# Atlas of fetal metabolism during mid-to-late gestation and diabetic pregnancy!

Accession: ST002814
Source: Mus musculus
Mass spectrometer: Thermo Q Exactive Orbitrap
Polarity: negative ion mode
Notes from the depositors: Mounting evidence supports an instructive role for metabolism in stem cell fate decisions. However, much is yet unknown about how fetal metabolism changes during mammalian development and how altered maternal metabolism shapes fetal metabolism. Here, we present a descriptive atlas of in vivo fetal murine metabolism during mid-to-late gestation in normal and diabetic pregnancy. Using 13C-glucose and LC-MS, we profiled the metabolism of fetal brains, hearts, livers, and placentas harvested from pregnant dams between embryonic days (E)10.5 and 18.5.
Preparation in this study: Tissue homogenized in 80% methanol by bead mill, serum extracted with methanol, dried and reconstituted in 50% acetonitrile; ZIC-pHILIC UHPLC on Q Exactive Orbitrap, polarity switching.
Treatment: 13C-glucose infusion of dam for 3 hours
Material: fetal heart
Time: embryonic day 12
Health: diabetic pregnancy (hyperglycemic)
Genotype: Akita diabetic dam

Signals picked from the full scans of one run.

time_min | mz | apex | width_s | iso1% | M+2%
23.68 | 126.9033 | 1.1e4 | 114 | - | -
23.68 | 186.5163 | 1.1e4 | 97 | - | -
23.68 | 166.0386 | 1.0e4 | 50 | - | -
23.68 | 309.1697 | 9.1e3 | 25 | - | -
23.74 | 125.0227 | 1.3e4 | 190 | - | -
23.74 | 138.9422 | 1.1e4 | 159 | - | -
23.80 | 139.9364 | 5.4e4 | 129 | - | -
23.80 | 336.8970 | 1.7e4 | 98 | - | -
23.80 | 184.9721 | 1.3e4 | 32 | - | -
23.86 | 139.0053 | 3.4e4 | 220 | - | -
23.86 | 136.9405 | 1.3e4 | 94 | - | -
23.86 | 280.9017 | 1.2e4 | 190 | - | -
23.92 | 184.9940 | 1.2e4 | 40 | - | -
23.98 | 184.9365 | 8.9e4 | 143 | - | -
23.98 | 141.9360 | 1.6e4 | 122 | - | -
23.98 | 96.9832 | 1.1e4 | 194 | - | -
24.04 | 396.0237 | 4.3e4 | 123 | - | -
24.04 | 374.0419 | 1.8e4 | 108 | - | -
24.10 | 166.0644 | 2.3e4 | 375 | - | -
24.10 | 288.1201 | 1.1e4 | 137 | - | -
24.10 | 294.1777 | 1.1e4 | 61 | - | -
24.10 | 299.0973 | 1.1e4 | 253 | - | -
24.10 | 242.9599 | 1.0e4 | 151 | - | -
24.10 | 118.9025 | 9.6e3 | 68 | - | -
24.10 | 399.1220 | 9.3e3 | 61 | - | -
24.16 | 85.0278 | 1.4e5 | 72 | - | -
24.16 | 186.9319 | 3.3e4 | 147 | - | -
24.16 | 184.9774 | 1.3e4 | 82 | - | -
24.16 | 165.9962 | 9.7e3 | 40 | - | -
24.16 | 169.0521 | 9.7e3 | 43 | - | -
24.22 | 276.9305 | 3.1e4 | 180 | - | -
24.22 | 470.0064 | 1.2e4 | 197 | - | -
24.22 | 104.9984 | 1.1e4 | 235 | - | -
24.22 | 139.0382 | 9.9e3 | 54 | - | -
24.28 | 183.0291 | 4.8e4 | 18 | - | -
24.28 | 77.0129 | 1.6e4 | 83 | - | -
24.28 | 297.9157 | 1.1e4 | 183 | - | -
24.28 | 199.9522 | 1.1e4 | 204 | - | -
24.28 | 257.9234 | 1.1e4 | 130 | - | -
24.34 | 136.9467 | 3.5e4 | 122 | - | -
24.34 | 167.0521 | 2.4e4 | 69 | - | -
24.34 | 184.8928 | 1.8e4 | 219 | - | -
24.34 | 275.9337 | 1.1e4 | 91 | - | -
24.34 | 195.1014 | 1.1e4 | 97 | - | -
24.34 | 241.1795 | 1.0e4 | 36 | - | -
24.34 | 219.2096 | 9.1e3 | 72 | - | -
24.40 | 182.9375 | 8.2e4 | 26 | - | -
24.40 | 298.9120 | 4.2e4 | 228 | 23 | -
24.40 | 279.2316 | 1.3e4 | 228 | - | -
24.40 | 258.1123 | 1.1e4 | 147 | - | -
24.40 | 105.0176 | 1.0e4 | 151 | - | -
24.40 | 211.1435 | 9.7e3 | 36 | - | -
24.46 | 106.0394 | 6.2e4 | 29 | - | -
24.46 | 258.9197 | 3.6e4 | 204 | - | -
24.46 | 215.1635 | 9.0e3 | 65 | - | -
24.52 | 184.9518 | 4.7e4 | 131 | - | -
24.52 | 163.9857 | 1.1e4 | 151 | - | -
24.58 | 184.9252 | 1.5e4 | 72 | - | -
24.58 | 275.0911 | 1.1e4 | 61 | - | -
24.58 | 97.0277 | 9.2e3 | 29 | - | -
24.64 | 172.0600 | 1.0e4 | 174 | - | -
24.70 | 167.0520 | 2.6e4 | 33 | - | -
24.70 | 166.0453 | 2.2e4 | 22 | - | -
24.70 | 194.9386 | 1.1e4 | 69 | - | -
24.70 | 112.9975 | 1.0e4 | 231 | - | -
24.76 | 223.1324 | 1.0e4 | 216 | - | -
24.76 | 167.1060 | 9.3e3 | 69 | - | -
24.82 | 182.8967 | 6.4e4 | 14 | - | -
24.82 | 183.0267 | 3.7e4 | 33 | - | -
24.82 | 165.9959 | 1.2e4 | 29 | - | -
24.88 | 182.9371 | 1.0e5 | 43 | - | -
24.88 | 182.9783 | 5.5e4 | 18 | - | -
24.88 | 248.5804 | 1.3e4 | 137 | - | -
24.88 | 124.0387 | 9.1e3 | 133 | - | -
24.94 | 182.9285 | 7.3e4 | 29 | - | -
24.94 | 182.9980 | 4.3e4 | 33 | - | -
24.94 | 184.9256 | 1.8e4 | 29 | - | -
24.94 | 197.0806 | 1.4e4 | 173 | - | -
24.94 | 166.0243 | 1.1e4 | 25 | - | -
24.94 | 154.0492 | 1.0e4 | 43 | - | -
25.01 | 184.9663 | 9.8e4 | 79 | - | -
25.06 | 182.9459 | 5.4e4 | 47 | - | -
25.06 | 166.0384 | 1.5e4 | 25 | - | -
25.13 | 183.0290 | 7.9e4 | 18 | - | -
25.13 | 185.0264 | 2.6e4 | 36 | - | -
25.13 | 166.0601 | 2.2e4 | 40 | - | -
25.13 | 183.0021 | 1.7e4 | 83 | - | -
25.13 | 184.9713 | 1.2e4 | 43 | - | -
25.13 | 169.9608 | 9.9e3 | 43 | - | -
25.19 | 125.0339 | 9.2e3 | 139 | - | -
25.24 | 180.9877 | 1.1e4 | 97 | - | -
25.24 | 282.9094 | 9.4e3 | 29 | - | -
25.31 | 126.0543 | 1.1e4 | 469 | - | -
25.36 | 408.1675 | 9.4e3 | 144 | - | -
25.42 | 196.0960 | 1.2e4 | 201 | - | -
25.42 | 106.9420 | 9.6e3 | 29 | - | -
25.49 | 182.9548 | 1.6e5 | 137 | - | -
25.49 | 184.9516 | 5.2e4 | 108 | - | -
25.49 | 91.0295 | 1.1e4 | 76 | - | -
25.49 | 221.0806 | 1.0e4 | 108 | - | -
